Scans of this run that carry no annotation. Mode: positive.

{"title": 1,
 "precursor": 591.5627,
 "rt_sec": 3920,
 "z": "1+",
 "peak_mz": [93.0687, 95.0843, 97.0999, 107.0840, 109.0998, 111.1153, 121.0995, 123.1152, 125.1308, 135.1149, 137.1305, 149.1305, 163.1456, 293.2795],
 "int": [5, 38, 100, 5, 24, 39, 11, 13, 7, 10, 5, 6, 4, 4]}

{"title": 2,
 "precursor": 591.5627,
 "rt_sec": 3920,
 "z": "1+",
 "peak_mz": [135.0918, 137.0820, 149.0764, 151.1754, 155.1966, 169.1967, 225.2437, 247.2017, 253.2760, 281.2523, 309.1699, 317.3042, 335.3328, 351.3058],
 "int": [10, 8, 14, 13, 9, 8, 13, 10, 10, 46, 21, 54, 100, 12]}

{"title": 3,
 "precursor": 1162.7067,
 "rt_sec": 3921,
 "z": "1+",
 "peak_mz": [339.2064, 404.3687, 501.4452, 570.2998, 572.4271, 642.6501, 777.6162, 830.7433, 840.7633, 969.0841, 1050.8866, 1104.6210, 1144.7384, 1145.5139],
 "int": [26, 35, 31, 30, 32, 30, 29, 32, 29, 29, 26, 51, 100, 72]}

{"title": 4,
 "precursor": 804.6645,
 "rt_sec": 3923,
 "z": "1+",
 "peak_mz": [184.0258, 185.1069, 186.0282, 482.3957, 605.6857, 621.7161, 622.4391, 663.6843, 680.7677, 761.6371, 786.6122],
 "int": [100, 29, 9, 1, 1, 2, 1, 2, 3, 3, 3]}

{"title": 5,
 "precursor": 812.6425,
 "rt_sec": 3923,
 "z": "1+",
 "peak_mz": [95.0840, 120.9645, 121.0995, 184.0704, 207.9949, 339.2842, 367.3154, 376.3892, 395.3464, 421.3617, 423.3767, 449.3914, 474.3635, 605.5398],
 "int": [5, 5, 5, 86, 29, 100, 7, 9, 5, 21, 23, 11, 18, 8]}

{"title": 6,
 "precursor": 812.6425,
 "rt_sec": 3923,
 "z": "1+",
 "peak_mz": [184.1249, 207.9596, 339.2939, 390.3618, 392.3478, 421.4612, 446.4349, 474.4037, 605.5161, 627.6485, 632.7424, 725.6720, 753.6552, 794.7598],
 "int": [9, 9, 19, 21, 24, 9, 9, 100, 8, 8, 7, 10, 30, 31]}

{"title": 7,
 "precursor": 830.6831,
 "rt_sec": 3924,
 "peak_mz": [183.9918, 184.9864, 185.9858, 490.2608, 576.6823, 647.7014, 687.8242, 688.7041, 689.6633, 690.3898, 771.6348, 787.5393, 800.9933, 812.8237],
 "int": [100, 19, 8, 9, 2, 2, 2, 2, 21, 2, 3, 2, 2, 5]}

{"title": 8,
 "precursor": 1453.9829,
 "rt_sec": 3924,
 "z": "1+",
 "peak_mz": [577.7394, 601.6538, 723.6083, 849.4490, 850.4196, 851.5255, 875.7283, 878.1006, 879.6689, 1112.5427, 1151.9008, 1324.9584, 1386.0664, 1436.0421],
 "int": [75, 65, 55, 85, 73, 100, 55, 67, 83, 51, 79, 61, 52, 79]}

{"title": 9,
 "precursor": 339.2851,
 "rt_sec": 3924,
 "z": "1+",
 "peak_mz": [93.0686, 95.0843, 97.0636, 97.0999, 107.0841, 109.0997, 111.0789, 111.1153, 121.0995, 123.1152, 135.1148, 149.1303, 163.1457, 339.2844],
 "int": [18, 58, 9, 41, 19, 38, 10, 15, 44, 14, 39, 18, 9, 100]}

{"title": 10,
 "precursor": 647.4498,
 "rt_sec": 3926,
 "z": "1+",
 "peak_mz": [291.2996, 329.1707, 347.1383, 348.1129, 385.3257, 386.2360, 403.3331, 441.2793, 442.3354, 479.2702, 536.3821, 591.4718, 592.4706, 629.8555],
 "int": [3, 4, 7, 5, 11, 8, 1, 100, 89, 1, 5, 19, 42, 2]}

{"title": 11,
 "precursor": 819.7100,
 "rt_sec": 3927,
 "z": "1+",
 "peak_mz": [183.9880, 184.9537, 185.9923, 634.6709, 678.7150, 709.5906, 721.4541, 759.9573, 760.5917, 761.5583, 776.8436, 790.7423, 801.7136, 802.5354],
 "int": [100, 23, 8, 6, 2, 2, 2, 1, 6, 1, 1, 1, 15, 1]}

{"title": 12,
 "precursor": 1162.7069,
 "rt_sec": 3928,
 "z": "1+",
 "peak_mz": [547.3582, 642.4956, 787.7081, 817.5382, 840.1488, 855.1339, 892.7684, 964.5897, 1024.0367, 1024.8818, 1116.6454, 1121.2980, 1146.5785, 1147.3661],
 "int": [21, 23, 21, 21, 22, 18, 25, 28, 17, 29, 21, 26, 86, 100]}

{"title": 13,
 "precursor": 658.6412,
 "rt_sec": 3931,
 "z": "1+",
 "peak_mz": [95.0843, 121.0995, 135.1148, 252.2650, 264.2647, 280.2960, 282.2751, 292.2956, 310.3059, 640.6293, 658.6413],
 "int": [1, 1, 1, 12, 100, 5, 20, 43, 9, 3, 2]}

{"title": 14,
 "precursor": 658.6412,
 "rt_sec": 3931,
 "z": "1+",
 "peak_mz": [252.2530, 264.2548, 282.2685, 292.3041, 310.2707, 394.4279, 408.3939, 436.4984, 628.7047, 640.6591, 641.2958],
 "int": [1, 41, 5, 20, 3, 2, 1, 2, 15, 100, 4]}

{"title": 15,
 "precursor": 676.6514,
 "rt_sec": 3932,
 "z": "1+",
 "peak_mz": [313.3258, 364.2778, 392.3850, 616.7445, 617.5100, 631.5776, 640.5854, 641.5322, 647.3973, 658.6763, 659.5374],
 "int": [2, 6, 1, 2, 2, 1, 4, 2, 3, 100, 13]}

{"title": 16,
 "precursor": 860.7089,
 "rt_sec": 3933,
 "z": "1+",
 "peak_mz": [183.9512, 412.2669, 490.4033, 543.9720, 659.6873, 675.5300, 709.2042, 747.5143, 801.6176, 802.5719, 804.5126, 805.5642, 817.7351, 842.8579],
 "int": [19, 10, 11, 11, 10, 10, 10, 13, 18, 13, 36, 13, 100, 36]}

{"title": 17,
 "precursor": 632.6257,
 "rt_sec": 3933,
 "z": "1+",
 "peak_mz": [95.0843, 109.0998, 121.0996, 135.1150, 252.2650, 253.2684, 264.2647, 265.2682, 282.2750, 283.2785, 368.3829, 369.3872, 615.6179, 632.6201],
 "int": [2, 1, 1, 1, 14, 9, 100, 73, 23, 17, 2, 3, 3, 1]}

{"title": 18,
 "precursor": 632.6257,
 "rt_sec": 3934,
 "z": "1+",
 "peak_mz": [252.2808, 264.2755, 265.2317, 282.2643, 283.3480, 368.4359, 369.4434, 603.6641, 615.6836],
 "int": [1, 40, 29, 4, 3, 3, 3, 15, 100]}

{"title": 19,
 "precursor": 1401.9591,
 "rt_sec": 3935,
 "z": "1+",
 "peak_mz": [90.0915, 138.0031, 442.7098, 517.5369, 530.0610, 753.3453, 754.3468, 755.3442, 833.6590, 843.3588, 895.3698, 1244.3810, 1292.5206, 1298.0272],
 "int": [2, 2, 2, 2, 2, 11, 20, 100, 3, 2, 2, 2, 2, 4]}

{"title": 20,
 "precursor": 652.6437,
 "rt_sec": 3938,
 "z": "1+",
 "peak_mz": [124.0229, 142.1725, 178.9786, 196.8280, 266.2796, 284.2913, 297.2748, 311.2912, 632.6385, 634.6384],
 "int": [10, 10, 12, 11, 15, 41, 36, 39, 10, 100]}

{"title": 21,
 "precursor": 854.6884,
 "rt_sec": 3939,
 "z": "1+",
 "peak_mz": [184.0334, 573.4344, 601.5988, 646.5179, 647.5515, 664.3669, 672.1676, 731.5730, 795.7738, 798.7903, 824.6884, 836.7158, 837.6436, 838.5060],
 "int": [100, 40, 10, 20, 28, 11, 14, 24, 16, 14, 40, 51, 42, 10]}

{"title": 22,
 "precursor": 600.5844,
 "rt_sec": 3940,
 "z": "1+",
 "peak_mz": [163.0982, 177.0630, 235.1592, 245.2892, 250.2881, 263.1706, 264.2594, 319.3564, 321.2688, 340.4138, 527.4226, 546.5416, 582.5780, 583.5141],
 "int": [39, 24, 34, 31, 59, 100, 29, 69, 28, 26, 73, 24, 53, 22]}

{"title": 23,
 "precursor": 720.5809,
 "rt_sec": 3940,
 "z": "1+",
 "peak_mz": [183.9660, 184.9458, 454.2699, 482.4795, 579.5127, 580.4069, 593.3772, 594.3906, 595.4644, 685.7084, 701.9089, 702.7911, 703.7054, 720.5834],
 "int": [100, 3, 2, 1, 8, 6, 12, 15, 2, 5, 2, 4, 4, 9]}

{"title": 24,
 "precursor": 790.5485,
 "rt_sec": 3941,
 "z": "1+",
 "peak_mz": [184.1025, 410.2916, 423.0221, 534.7867, 538.5140, 643.6904, 649.5267, 666.7383, 667.7263, 709.6390, 731.5648, 733.4661, 764.3694, 774.7920],
 "int": [100, 45, 31, 41, 44, 29, 39, 42, 57, 76, 47, 32, 43, 48]}

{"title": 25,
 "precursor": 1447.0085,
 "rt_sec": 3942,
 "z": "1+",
 "peak_mz": [575.5207, 717.8261, 819.7015, 843.4126, 844.4482, 846.5658, 853.4738, 854.4835, 871.6589, 872.5402, 873.6426, 875.4626, 1020.7021, 1428.1959],
 "int": [20, 15, 15, 29, 12, 21, 35, 23, 100, 38, 27, 13, 14, 33]}

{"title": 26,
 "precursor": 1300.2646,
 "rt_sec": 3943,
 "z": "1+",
 "peak_mz": [576.6554, 710.2791, 755.7073, 807.5409, 905.7814, 926.1755, 985.3754, 1010.1450, 1019.0092, 1023.9634, 1127.8225, 1245.2375, 1282.1012, 1283.2130],
 "int": [28, 22, 29, 37, 38, 43, 49, 27, 25, 25, 24, 24, 100, 45]}

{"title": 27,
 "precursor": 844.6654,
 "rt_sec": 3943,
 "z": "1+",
 "peak_mz": [184.0785, 504.3358, 518.4681, 562.4718, 591.2125, 593.2898, 663.4911, 721.5911, 784.8331, 785.7529, 788.5190, 799.8451, 826.8074, 827.6329],
 "int": [100, 28, 31, 25, 69, 26, 26, 32, 87, 50, 35, 46, 38, 32]}

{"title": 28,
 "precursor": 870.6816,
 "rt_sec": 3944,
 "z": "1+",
 "peak_mz": [183.9981, 490.3825, 492.6515, 546.3363, 597.5627, 788.6586, 810.4182, 811.6659, 814.4556, 815.4792, 829.5294, 843.5787, 852.0443, 853.0735],
 "int": [100, 6, 11, 5, 4, 4, 6, 7, 36, 6, 4, 24, 5, 10]}

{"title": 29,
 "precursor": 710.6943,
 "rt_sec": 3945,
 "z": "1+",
 "peak_mz": [311.3564, 411.4637, 425.3727, 565.6786, 586.6266, 634.6509, 651.4082, 652.5929, 665.4559, 674.9132, 692.0328, 692.6555, 693.5059, 695.4707],
 "int": [27, 26, 15, 45, 15, 18, 19, 55, 59, 29, 24, 100, 86, 18]}

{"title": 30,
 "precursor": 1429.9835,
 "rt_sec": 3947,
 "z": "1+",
 "peak_mz": [670.6306, 709.5959, 851.5283, 853.6179, 969.0261, 973.7458, 989.6892, 1088.6234, 1292.8990, 1369.3949, 1370.1908, 1371.0602, 1411.1304, 1412.2396],
 "int": [48, 100, 49, 45, 59, 92, 52, 57, 45, 50, 93, 65, 89, 94]}

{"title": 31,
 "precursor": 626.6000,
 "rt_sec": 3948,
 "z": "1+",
 "peak_mz": [226.2113, 269.2853, 283.1957, 339.3973, 342.3290, 438.4799, 451.0673, 566.3325, 567.2974, 568.5023, 569.1395, 583.4205, 608.6019, 609.5485],
 "int": [28, 41, 32, 32, 38, 26, 24, 32, 35, 32, 22, 23, 100, 100]}

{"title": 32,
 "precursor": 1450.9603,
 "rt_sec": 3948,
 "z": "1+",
 "peak_mz": [95.0843, 109.0998, 121.0995, 135.1147, 256.9550, 265.2494, 274.9652, 573.4805, 574.4826, 575.4951, 576.4982, 601.5103, 602.5134, 603.5272],
 "int": [7, 4, 4, 4, 10, 4, 100, 4, 4, 23, 17, 21, 18, 4]}

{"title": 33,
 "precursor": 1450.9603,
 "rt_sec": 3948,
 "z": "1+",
 "peak_mz": [573.5464, 575.5553, 576.5525, 601.5702, 602.5658, 603.5764, 847.5295, 848.6936, 849.5575, 850.5239, 875.5248, 876.5155, 877.5352, 878.5183],
 "int": [6, 33, 16, 35, 17, 6, 18, 14, 94, 45, 100, 53, 17, 10]}

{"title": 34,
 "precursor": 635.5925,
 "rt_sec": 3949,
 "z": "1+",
 "peak_mz": [95.0844, 97.1000, 109.0997, 264.2650, 265.2682, 266.2814, 267.2842, 268.2967, 283.2781, 284.2915, 285.2942, 368.3836, 369.3871, 617.6337],
 "int": [5, 5, 5, 18, 37, 100, 74, 5, 6, 11, 10, 22, 35, 60]}

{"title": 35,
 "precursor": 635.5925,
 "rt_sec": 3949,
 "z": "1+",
 "peak_mz": [265.3196, 266.2797, 307.2886, 365.4193, 384.2650, 393.3066, 412.1530, 520.3038, 523.3890, 543.5165, 599.6479, 605.8082, 615.9664, 617.6116],
 "int": [18, 46, 3, 6, 3, 7, 6, 3, 3, 4, 4, 8, 6, 100]}

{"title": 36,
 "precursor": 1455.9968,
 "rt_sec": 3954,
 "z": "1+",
 "peak_mz": [602.6667, 808.6284, 850.8425, 851.7526, 852.5000, 853.6500, 856.6499, 879.8835, 1013.0698, 1395.5625, 1397.3311, 1399.8397, 1437.3312, 1438.3461],
 "int": [43, 43, 68, 48, 72, 40, 40, 39, 43, 72, 54, 35, 91, 100]}

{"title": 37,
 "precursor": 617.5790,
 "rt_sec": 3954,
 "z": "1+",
 "peak_mz": [95.0843, 97.1000, 109.0998, 111.1154, 121.0996, 123.1151, 135.1149, 137.1311, 266.2805, 267.2838, 314.8969, 352.9113, 368.3834, 369.3868],
 "int": [24, 36, 21, 16, 5, 8, 5, 5, 100, 38, 22, 7, 99, 59]}

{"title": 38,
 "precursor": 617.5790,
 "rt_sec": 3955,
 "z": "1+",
 "peak_mz": [281.2676, 301.3493, 307.2871, 317.3389, 319.3891, 335.3320, 353.1299, 361.2956, 375.3896, 481.3642, 557.7520, 573.4808, 599.6003, 600.5919],
 "int": [22, 27, 16, 10, 21, 28, 9, 18, 8, 9, 12, 9, 100, 29]}

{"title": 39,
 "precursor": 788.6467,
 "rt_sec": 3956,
 "peak_mz": [184.1105, 185.1197, 305.3057, 505.4323, 524.3949, 647.7671, 662.4569, 664.5850, 745.6505, 758.8705, 770.7582, 771.8282, 772.4659, 781.3098],
 "int": [100, 4, 4, 7, 4, 10, 5, 5, 7, 6, 17, 10, 6, 6]}

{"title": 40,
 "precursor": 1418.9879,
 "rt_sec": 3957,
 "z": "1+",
 "peak_mz": [830.9283, 835.6031, 934.7855, 950.7108, 952.8988, 1042.0505, 1087.3739, 1147.9147, 1239.0981, 1248.6688, 1250.6122, 1376.4957, 1400.1389, 1401.3159],
 "int": [22, 32, 35, 26, 23, 22, 23, 52, 29, 27, 30, 37, 66, 100]}

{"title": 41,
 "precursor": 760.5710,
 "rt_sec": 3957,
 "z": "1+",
 "peak_mz": [184.0340, 367.1597, 462.3271, 496.3300, 509.0527, 589.7037, 653.2722, 701.6769, 718.5275, 725.8595, 737.3580, 739.7728, 741.8619, 742.9065],
 "int": [100, 3, 6, 3, 3, 3, 2, 2, 2, 2, 2, 4, 10, 13]}

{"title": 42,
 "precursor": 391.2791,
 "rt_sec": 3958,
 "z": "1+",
 "peak_mz": [125.1351, 195.0184, 235.1208, 250.0896, 265.2757, 279.1999, 293.2462, 294.3011, 299.2148, 317.0937, 336.3451, 349.0847, 373.3022, 379.1314],
 "int": [4, 8, 6, 3, 5, 5, 8, 100, 11, 5, 7, 12, 15, 4]}

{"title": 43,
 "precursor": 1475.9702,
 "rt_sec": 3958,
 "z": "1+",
 "peak_mz": [95.0843, 109.0997, 121.0994, 123.1152, 135.1148, 176.9896, 256.9550, 263.2327, 265.2489, 274.9652, 599.4944, 601.5103, 603.5246, 875.4675],
 "int": [7, 5, 4, 3, 3, 4, 12, 3, 5, 100, 6, 73, 7, 3]}

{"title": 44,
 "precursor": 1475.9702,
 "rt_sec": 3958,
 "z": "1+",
 "peak_mz": [599.6571, 601.5565, 602.7417, 603.5788, 857.5135, 873.4911, 874.8435, 875.5525, 876.5493, 877.5103],
 "int": [4, 33, 1, 3, 4, 11, 7, 100, 4, 9]}

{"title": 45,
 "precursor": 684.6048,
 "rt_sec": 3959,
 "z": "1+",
 "peak_mz": [95.0843, 97.0999, 109.0998, 123.1152, 155.1407, 183.1716, 211.2025, 341.0132, 355.0652, 359.0234, 411.3411, 439.3721, 467.4024, 495.4335],
 "int": [17, 4, 15, 5, 3, 16, 9, 4, 4, 6, 10, 67, 100, 14]}

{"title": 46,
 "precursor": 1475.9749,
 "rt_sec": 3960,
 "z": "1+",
 "peak_mz": [95.0843, 109.0996, 149.1305, 256.9547, 265.2477, 274.9651, 275.9680, 276.9691, 599.4999, 600.4907, 601.5095, 602.5134, 603.5171, 604.5356],
 "int": [5, 4, 3, 11, 4, 100, 7, 5, 3, 3, 27, 36, 19, 3]}

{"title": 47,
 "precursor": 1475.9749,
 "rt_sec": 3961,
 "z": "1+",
 "peak_mz": [599.5983, 600.6021, 601.6097, 602.5657, 603.5696, 604.5995, 857.6151, 858.5258, 873.6104, 874.6161, 875.5863, 876.5381, 877.5261, 878.5328],
 "int": [3, 3, 28, 34, 10, 4, 4, 5, 7, 12, 78, 100, 33, 10]}

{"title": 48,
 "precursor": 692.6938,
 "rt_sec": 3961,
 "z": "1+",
 "peak_mz": [184.0008, 347.2578, 348.2459, 403.2602, 404.2325, 459.2560, 460.3635, 492.2919, 577.4948, 593.4592, 634.6653, 657.5439, 674.7342, 675.6600],
 "int": [100, 10, 12, 17, 19, 11, 13, 4, 5, 4, 9, 9, 37, 26]}

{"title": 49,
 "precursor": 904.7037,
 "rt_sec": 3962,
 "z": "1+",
 "peak_mz": [184.0867, 520.4792, 602.6698, 619.7115, 620.6217, 623.6139, 721.8052, 763.8303, 844.3990, 845.6583, 848.6805, 877.7694, 885.9719, 886.9302],
 "int": [100, 11, 7, 16, 12, 20, 11, 62, 7, 29, 12, 8, 8, 34]}

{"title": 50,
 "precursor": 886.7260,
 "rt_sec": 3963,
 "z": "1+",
 "peak_mz": [184.0325, 605.8704, 644.7811, 681.3752, 685.4983, 730.6368, 824.5770, 826.5653, 827.5303, 828.5813, 843.7017, 859.3594, 868.3241, 869.0626],
 "int": [100, 24, 19, 27, 19, 15, 19, 50, 48, 16, 49, 22, 54, 21]}

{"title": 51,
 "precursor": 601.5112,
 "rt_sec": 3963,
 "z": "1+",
 "peak_mz": [93.0688, 95.0844, 96.0877, 97.1000, 107.0842, 109.0998, 121.0996, 123.1153, 133.0994, 135.1150, 149.1304, 263.2332, 265.2491, 601.5107],
 "int": [27, 100, 19, 32, 26, 62, 50, 39, 15, 41, 22, 16, 18, 16]}

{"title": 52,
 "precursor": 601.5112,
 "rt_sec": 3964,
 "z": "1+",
 "peak_mz": [163.1141, 247.3096, 264.2484, 265.3039, 266.2350, 319.3147, 320.3231, 321.2369, 322.3581, 528.5701, 545.5042, 546.6720, 547.6582, 584.5684],
 "int": [14, 23, 36, 100, 52, 56, 41, 34, 12, 19, 9, 11, 9, 23]}

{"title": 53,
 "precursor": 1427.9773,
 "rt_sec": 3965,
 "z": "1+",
 "peak_mz": [604.5463, 605.9535, 851.4546, 852.4495, 858.4701, 881.5067, 972.9764, 977.0553, 1096.2124, 1243.7534, 1365.2435, 1392.6818, 1409.6886, 1410.5109],
 "int": [64, 46, 44, 100, 43, 30, 31, 31, 40, 87, 43, 51, 52, 77]}

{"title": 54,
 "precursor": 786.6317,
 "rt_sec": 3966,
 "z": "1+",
 "peak_mz": [184.0111, 281.9417, 296.2700, 423.4672, 430.2715, 473.6927, 489.1974, 501.4438, 532.7032, 547.2765, 717.2982, 730.7531, 751.8680, 769.0381],
 "int": [100, 32, 46, 37, 21, 33, 20, 25, 58, 23, 39, 22, 20, 45]}

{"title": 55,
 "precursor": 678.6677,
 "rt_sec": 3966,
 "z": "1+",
 "peak_mz": [95.0843, 97.1000, 109.0998, 266.2804, 284.2907, 294.3113, 302.3009, 312.3216, 330.3315, 377.3723, 394.3989, 642.6442, 660.6559, 678.6662],
 "int": [3, 2, 2, 13, 28, 5, 6, 11, 2, 2, 2, 6, 100, 5]}

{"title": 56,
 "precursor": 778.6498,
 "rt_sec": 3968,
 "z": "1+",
 "peak_mz": [184.0172, 185.0709, 186.1420, 387.3811, 392.3422, 593.7437, 637.6942, 654.7877, 655.7285, 718.6461, 719.5911, 735.6547, 743.7465, 760.7694],
 "int": [100, 38, 13, 3, 7, 5, 3, 72, 4, 7, 3, 8, 16, 12]}

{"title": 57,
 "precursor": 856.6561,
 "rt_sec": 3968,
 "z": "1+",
 "peak_mz": [184.0750, 185.0883, 488.3137, 573.5939, 599.7618, 600.6841, 647.8510, 715.7816, 758.5549, 797.7515, 813.8010, 837.9130, 838.7277, 839.8785],
 "int": [41, 5, 5, 8, 5, 16, 3, 25, 5, 10, 5, 18, 100, 6]}

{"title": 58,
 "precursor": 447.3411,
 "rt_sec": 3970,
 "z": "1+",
 "peak_mz": [106.8826, 109.0864, 109.9520, 134.9227, 149.0211, 157.8829, 158.1019, 162.1284, 220.8905, 255.9944, 285.1084, 292.7670, 396.8054, 418.4275],
 "int": [3, 3, 3, 3, 100, 3, 3, 3, 3, 3, 3, 4, 3, 4]}

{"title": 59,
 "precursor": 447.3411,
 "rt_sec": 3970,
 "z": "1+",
 "peak_mz": [141.0801, 148.9106, 191.2342, 288.1888, 289.1158, 307.1151, 319.3459, 387.3943, 389.2364, 390.3124, 391.3516, 429.4794, 430.2858, 431.0787],
 "int": [70, 4, 4, 4, 100, 29, 4, 10, 4, 4, 6, 30, 4, 12]}

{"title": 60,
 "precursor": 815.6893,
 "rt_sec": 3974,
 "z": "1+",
 "peak_mz": [184.0142, 185.0867, 532.5775, 560.6436, 606.7849, 609.4199, 675.6671, 697.6049, 756.5691, 757.4995, 758.6871, 798.8416, 799.7922, 800.5868],
 "int": [100, 5, 2, 2, 1, 2, 9, 1, 3, 5, 1, 30, 2, 2]}

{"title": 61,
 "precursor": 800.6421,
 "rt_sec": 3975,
 "peak_mz": [184.0065, 560.6799, 671.6364, 672.8639, 700.7382, 707.4537, 740.6562, 741.7269, 763.5868, 765.0590, 770.0676, 782.5590, 783.5269, 798.5458],
 "int": [100, 4, 6, 2, 2, 5, 8, 28, 3, 3, 3, 10, 5, 3]}

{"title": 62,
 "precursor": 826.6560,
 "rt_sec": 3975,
 "peak_mz": [184.0482, 218.9211, 527.6168, 654.6031, 673.6963, 766.4969, 767.6589, 768.7827, 769.4540, 782.8740, 788.8807, 790.8778, 795.1208, 808.6982],
 "int": [31, 5, 5, 6, 5, 19, 100, 4, 5, 7, 6, 8, 10, 8]}

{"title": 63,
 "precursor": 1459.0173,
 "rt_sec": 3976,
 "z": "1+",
 "peak_mz": [575.6587, 601.6489, 853.6124, 859.6149, 861.6450, 871.6703, 885.4060, 886.6824, 1311.2578, 1348.4174, 1400.1783, 1414.2729, 1441.3768, 1442.1923],
 "int": [28, 100, 33, 62, 47, 75, 51, 33, 33, 23, 41, 23, 84, 58]}

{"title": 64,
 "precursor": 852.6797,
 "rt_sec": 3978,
 "peak_mz": [183.9792, 279.0996, 410.2899, 484.3318, 502.3690, 647.7850, 689.7191, 711.6895, 729.7180, 767.7910, 792.8601, 793.7147, 809.5831, 810.7428],
 "int": [25, 1, 2, 2, 2, 2, 5, 47, 9, 2, 6, 30, 100, 2]}

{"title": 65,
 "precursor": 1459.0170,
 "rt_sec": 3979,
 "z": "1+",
 "peak_mz": [311.2358, 858.5826, 867.4525, 868.2628, 871.3483, 880.7321, 1082.3049, 1279.4076, 1374.0751, 1414.5531, 1429.2271, 1440.1007, 1441.0950, 1442.2012],
 "int": [42, 61, 40, 45, 40, 54, 46, 40, 72, 47, 46, 100, 79, 81]}

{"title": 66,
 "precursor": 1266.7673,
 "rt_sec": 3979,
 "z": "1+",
 "peak_mz": [707.5265, 759.7950, 770.7408, 1028.9938, 1068.0701, 1108.1804, 1139.9615, 1155.6794, 1174.1139, 1208.3225, 1211.8639, 1219.2095, 1250.0543, 1251.3999],
 "int": [17, 18, 18, 19, 16, 21, 22, 31, 20, 55, 100, 17, 71, 18]}

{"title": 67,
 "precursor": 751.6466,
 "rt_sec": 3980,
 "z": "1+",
 "peak_mz": [91.0531, 95.0843, 121.0991, 146.9801, 184.0707, 185.0741, 186.0750, 187.0789, 327.1694, 361.2647, 387.2869, 388.2873, 653.4875, 669.2161],
 "int": [3, 4, 3, 3, 100, 30, 25, 3, 3, 3, 4, 5, 8, 3]}

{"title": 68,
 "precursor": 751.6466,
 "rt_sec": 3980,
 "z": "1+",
 "peak_mz": [184.0075, 185.0331, 361.3059, 364.3179, 365.3496, 390.3713, 391.3022, 392.4077, 627.7211, 653.6816, 709.6492, 733.6482, 734.6384, 735.6162],
 "int": [100, 24, 22, 78, 22, 43, 57, 37, 26, 53, 83, 55, 59, 21]}

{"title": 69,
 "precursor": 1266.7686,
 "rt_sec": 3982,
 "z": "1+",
 "peak_mz": [824.8046, 878.3666, 1010.8036, 1125.4008, 1154.9098, 1187.9425, 1191.1714, 1203.3143, 1206.9221, 1210.8782, 1221.0765, 1249.4260, 1250.2427, 1252.6813],
 "int": [19, 9, 9, 8, 38, 8, 10, 14, 13, 100, 17, 33, 14, 12]}

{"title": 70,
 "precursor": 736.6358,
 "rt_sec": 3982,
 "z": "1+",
 "peak_mz": [184.1040, 437.4115, 439.4486, 465.4401, 467.4459, 491.4333, 493.4683, 519.4865, 547.5122, 575.5454, 576.1949, 701.6437, 718.6089, 719.6556],
 "int": [1, 98, 6, 86, 3, 4, 3, 5, 12, 100, 3, 7, 2, 30]}

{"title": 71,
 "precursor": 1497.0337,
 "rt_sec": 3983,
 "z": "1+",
 "peak_mz": [599.6110, 878.6418, 879.4833, 881.5221, 895.5844, 897.5596, 898.5332, 899.6501, 903.6270, 904.5248, 1378.7715, 1403.0734, 1478.4500, 1479.2125],
 "int": [13, 33, 75, 17, 58, 100, 15, 33, 35, 25, 12, 14, 26, 27]}

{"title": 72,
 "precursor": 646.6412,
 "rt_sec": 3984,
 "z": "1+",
 "peak_mz": [95.0844, 109.0999, 121.0996, 250.2499, 252.2652, 264.2649, 266.2807, 278.2805, 282.2752, 292.2961, 296.2909, 382.3995],
 "int": [1, 1, 1, 1, 12, 100, 3, 30, 17, 2, 4, 2]}

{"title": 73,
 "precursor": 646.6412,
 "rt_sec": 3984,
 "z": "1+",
 "peak_mz": [252.2592, 264.2419, 278.2838, 282.2400, 292.3356, 296.3506, 368.3748, 382.4555, 385.2539, 441.3205, 591.4476, 616.6777, 628.6820, 629.6297],
 "int": [1, 50, 13, 5, 1, 1, 1, 3, 3, 21, 7, 15, 100, 3]}

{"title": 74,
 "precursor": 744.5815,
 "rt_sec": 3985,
 "peak_mz": [183.9820, 378.2287, 473.3910, 474.4324, 488.4527, 504.3878, 603.5573, 604.3291, 684.4485, 685.5391, 686.5966, 725.9935, 726.7581, 727.7241],
 "int": [100, 3, 2, 2, 1, 6, 81, 2, 8, 5, 1, 4, 8, 2]}

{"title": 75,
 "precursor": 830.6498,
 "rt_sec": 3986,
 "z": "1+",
 "peak_mz": [95.0840, 97.0994, 109.1000, 124.9980, 184.0706, 185.0741, 186.0749, 265.2493, 308.2900, 689.6336],
 "int": [1, 1, 1, 3, 100, 17, 5, 2, 1, 22]}

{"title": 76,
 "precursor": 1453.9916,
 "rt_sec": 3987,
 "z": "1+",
 "peak_mz": [95.0841, 121.0992, 256.9561, 274.9646, 275.9691, 276.9718, 575.4933, 576.4964, 577.5059, 603.5292, 604.5320, 605.5310, 1268.8829, 1297.7537],
 "int": [7, 7, 9, 100, 9, 9, 13, 22, 14, 10, 20, 15, 7, 13]}

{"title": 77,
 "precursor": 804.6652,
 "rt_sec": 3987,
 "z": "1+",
 "peak_mz": [184.0071, 185.0046, 186.0080, 483.3875, 619.8127, 663.6449, 706.7119, 744.9114, 745.5659, 786.7828],
 "int": [100, 25, 6, 2, 1, 2, 1, 2, 3, 4]}

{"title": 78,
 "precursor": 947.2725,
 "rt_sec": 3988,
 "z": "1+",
 "peak_mz": [106.8850, 138.0839, 144.9754, 184.0703, 320.7604, 326.4044, 335.2203, 356.2641, 368.3928, 433.2725, 541.5126, 565.4908, 614.9323, 632.4150],
 "int": [8, 6, 8, 100, 7, 7, 6, 6, 7, 7, 6, 8, 7, 7]}

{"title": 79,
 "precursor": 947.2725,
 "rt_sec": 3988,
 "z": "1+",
 "peak_mz": [615.7387, 643.6456, 646.3433, 862.5861, 868.7887, 883.6519, 886.6779, 887.6946, 902.6768, 909.4200, 910.8477, 928.8250, 929.8035, 930.6016],
 "int": [15, 12, 12, 14, 14, 15, 18, 54, 13, 12, 16, 100, 85, 18]}

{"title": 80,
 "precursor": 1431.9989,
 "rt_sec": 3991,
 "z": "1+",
 "peak_mz": [871.5306, 1158.9128, 1232.9269, 1245.3306, 1258.0242, 1261.9846, 1275.7952, 1337.4049, 1358.3333, 1397.2001, 1402.9164, 1413.5897, 1414.4517, 1418.0361],
 "int": [31, 22, 23, 44, 33, 21, 22, 22, 41, 24, 41, 45, 100, 22]}

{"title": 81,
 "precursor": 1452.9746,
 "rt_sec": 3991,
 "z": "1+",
 "peak_mz": [95.0842, 109.0998, 121.0995, 176.9895, 256.9548, 265.2489, 274.9651, 275.9679, 575.4948, 576.4985, 577.5052, 601.5107, 603.5248, 604.5287],
 "int": [5, 4, 4, 3, 11, 6, 100, 4, 25, 18, 3, 4, 24, 21]}

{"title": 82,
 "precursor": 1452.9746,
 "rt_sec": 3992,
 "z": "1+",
 "peak_mz": [575.5581, 576.5466, 577.5815, 602.5844, 603.5533, 604.5583, 849.5580, 850.5347, 851.5156, 852.5063, 875.4738, 876.5687, 877.5316, 878.5243],
 "int": [33, 20, 5, 5, 35, 20, 97, 56, 17, 6, 15, 15, 100, 59]}

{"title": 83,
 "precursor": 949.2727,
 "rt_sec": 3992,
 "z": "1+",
 "peak_mz": [264.2766, 492.5564, 502.4987, 530.5850, 547.3295, 548.4366, 633.5569, 643.6904, 821.4084, 888.7275, 889.6980, 930.8926, 931.7219, 932.6588],
 "int": [38, 19, 16, 17, 14, 28, 15, 21, 17, 15, 34, 100, 19, 18]}

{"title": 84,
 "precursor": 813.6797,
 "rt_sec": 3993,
 "peak_mz": [184.0332, 399.4369, 515.4596, 557.5773, 628.6242, 634.2988, 715.8699, 754.7814, 756.0941, 770.9318, 777.7003, 784.5389, 795.7922, 805.1169],
 "int": [38, 24, 23, 77, 45, 27, 24, 71, 72, 30, 36, 52, 100, 26]}

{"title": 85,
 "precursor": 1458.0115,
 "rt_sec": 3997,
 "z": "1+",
 "peak_mz": [603.7427, 604.9091, 730.6233, 832.8762, 839.6115, 853.7009, 854.7771, 875.4280, 897.6017, 966.8578, 1397.4434, 1425.1400, 1439.2078, 1440.3013],
 "int": [57, 47, 27, 24, 27, 25, 30, 53, 28, 25, 57, 26, 71, 100]}

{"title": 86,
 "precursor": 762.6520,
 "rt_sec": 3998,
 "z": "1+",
 "peak_mz": [95.0843, 109.0998, 121.0995, 123.1152, 127.1100, 135.1149, 184.0706, 185.0741, 263.2332, 265.2489, 463.3716, 465.3872, 491.4022, 601.5104],
 "int": [9, 10, 5, 5, 11, 5, 100, 11, 7, 8, 43, 46, 6, 38]}

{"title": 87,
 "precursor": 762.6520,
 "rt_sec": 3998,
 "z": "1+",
 "peak_mz": [183.9706, 185.1054, 186.0602, 463.5335, 465.4570, 491.4295, 601.5811, 621.6840, 663.4336, 727.6735, 730.6265, 744.2809, 745.6312, 762.6559],
 "int": [96, 14, 7, 28, 42, 6, 85, 6, 5, 6, 5, 9, 50, 100]}

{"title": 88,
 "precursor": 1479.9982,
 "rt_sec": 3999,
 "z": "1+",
 "peak_mz": [95.0843, 109.0995, 135.1147, 176.9898, 256.9546, 265.2481, 274.9649, 275.9684, 276.9695, 601.5098, 602.5130, 603.5225, 604.5286, 605.5297],
 "int": [6, 4, 3, 3, 10, 8, 100, 7, 5, 17, 21, 28, 26, 9]}

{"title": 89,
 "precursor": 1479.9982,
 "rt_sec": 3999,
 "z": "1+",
 "peak_mz": [601.5580, 602.5587, 603.5691, 604.5713, 605.5456, 857.5140, 858.5358, 859.5563, 860.5865, 875.5261, 876.5175, 877.5232, 878.5436, 879.5428],
 "int": [26, 29, 35, 29, 7, 5, 4, 5, 4, 70, 92, 90, 100, 27]}

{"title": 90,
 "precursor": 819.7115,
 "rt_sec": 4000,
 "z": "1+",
 "peak_mz": [184.0411, 185.0406, 186.0704, 235.0051, 519.5973, 609.4376, 634.7457, 636.9589, 759.6055, 761.6204, 762.8104, 763.7327, 801.7666, 802.5721],
 "int": [100, 26, 9, 6, 5, 6, 9, 7, 5, 6, 7, 9, 16, 9]}

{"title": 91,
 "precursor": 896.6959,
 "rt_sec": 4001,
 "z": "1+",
 "peak_mz": [184.0793, 492.4791, 592.6758, 597.4459, 612.8610, 613.4716, 615.4113, 626.7456, 834.6805, 836.8333, 837.6908, 853.7059, 878.2482, 879.1295],
 "int": [99, 100, 19, 28, 32, 21, 26, 22, 27, 42, 58, 34, 55, 58]}

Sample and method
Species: Homo sapiens
Mass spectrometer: LTQ Orbitrap Velos
Study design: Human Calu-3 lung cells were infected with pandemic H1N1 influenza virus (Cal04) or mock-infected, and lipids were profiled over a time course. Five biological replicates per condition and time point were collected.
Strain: Calu-3
Time: 48 h
Method: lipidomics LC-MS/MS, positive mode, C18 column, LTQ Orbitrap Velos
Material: cultured lung cells, lipid extract
Treatment: pandemic H1N1 influenza virus (Cal04)
Extract: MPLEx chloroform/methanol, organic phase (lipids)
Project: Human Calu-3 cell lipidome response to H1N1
